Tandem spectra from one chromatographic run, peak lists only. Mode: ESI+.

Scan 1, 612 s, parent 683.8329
Vs over 60%: [99.0800 / 117.0911 / 247.8319 / 305.8748 / 365.1328 / 366.1394 / 621.4161]
S 25 to 60%: [87.0443 / 186.1249 / 313.1960 / 447.2893 / 467.3062 / 563.3763 / 679.4600]

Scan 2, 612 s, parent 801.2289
Vs over 60%: [801.2266]
S 25 to 60%: [87.0443 / 186.1235 / 233.1781 / 503.3259 / 737.4904 / 765.4933 / 783.5470 / 795.5548 / 799.4479 / 799.5762]
M 5 to 25%: [145.0862 / 447.2856 / 798.8994]

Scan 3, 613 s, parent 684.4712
Vs over 60%: [81.0310 / 87.0432 / 117.0910 / 175.1344 / 215.1458 / 305.8734 / 438.2908 / 679.4621 / 684.4629]
S 25 to 60%: [233.1740 / 244.1650 / 247.8299 / 273.1915 / 621.4214]

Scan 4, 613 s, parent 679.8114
Vs over 60%: [365.1341]
S 25 to 60%: [337.1052 / 677.4089]
M 5 to 25%: [87.0458 / 175.1328 / 215.1478 / 233.1759 / 247.8315 / 248.1620 / 338.1016 / 366.1371 / 438.7893 / 563.3669 / 677.1219]

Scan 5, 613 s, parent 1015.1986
Vs over 60%: [1015.2040]
S 25 to 60%: [87.0429 / 995.1868]
M 5 to 25%: [99.0798 / 101.0956 / 117.0928 / 417.2446 / 679.4457 / 737.5116 / 795.5477 / 853.5845 / 994.6702 / 1012.7306 / 1013.2341]

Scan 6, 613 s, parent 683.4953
Vs over 60%: [117.0897]
S 25 to 60%: [87.0434 / 233.1754 / 244.1663 / 267.1788 / 325.2166 / 337.1059 / 338.1024 / 365.1348 / 366.1449 / 447.2998 / 505.3345 / 679.4637 / 680.9673]

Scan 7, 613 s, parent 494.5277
Vs over 60%: [494.5276]
M 5 to 25%: [90.9734 / 158.9650 / 242.2464 / 285.2839 / 388.7567 / 393.1715 / 492.5287]
W up to 5%: [87.0441 / 163.0130 / 279.9137 / 326.8676 / 370.7273 / 492.4620]

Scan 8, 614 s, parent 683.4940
Vs over 60%: [87.0440 / 117.0906 / 247.8310 / 365.1345 / 366.1385 / 447.2931]
S 25 to 60%: [81.0311 / 175.1345 / 337.1052 / 389.2528 / 467.3071 / 621.4196 / 679.4653 / 680.4572]

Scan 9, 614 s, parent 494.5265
Vs over 60%: [494.5308]
M 5 to 25%: [90.9766 / 158.9683 / 242.2519 / 492.5086]
W up to 5%: [90.9604 / 208.9222 / 260.0070 / 290.1406 / 295.0926 / 323.1486 / 326.7811 / 362.9344 / 454.9777]

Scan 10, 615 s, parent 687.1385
Vs over 60%: [685.4390 / 687.1395]
M 5 to 25%: [685.1527]
W up to 5%: [81.0312 / 87.0452 / 117.0903 / 175.1337 / 267.1748 / 305.8727 / 467.3061 / 621.4213 / 679.4614 / 684.4737 / 684.8060]

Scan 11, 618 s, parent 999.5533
Vs over 60%: [337.1045]
M 5 to 25%: [338.1105 / 685.4333 / 686.4348]
W up to 5%: [339.1083]

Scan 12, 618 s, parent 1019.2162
Vs over 60%: [1019.2076]
S 25 to 60%: [1017.6832]
M 5 to 25%: [1015.2014 / 1015.7092 / 1016.2302 / 1016.7330 / 1017.2414]
W up to 5%: [87.0423 / 389.2487 / 737.5043 / 795.5427 / 911.6255 / 994.6668 / 995.6797]

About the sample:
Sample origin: Homo sapiens
Acquired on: maXis
Preparation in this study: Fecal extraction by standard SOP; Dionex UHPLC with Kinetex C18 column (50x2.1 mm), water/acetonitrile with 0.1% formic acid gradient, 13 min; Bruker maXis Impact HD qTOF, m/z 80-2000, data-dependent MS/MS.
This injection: material: feces
Title: Danone fermentation study
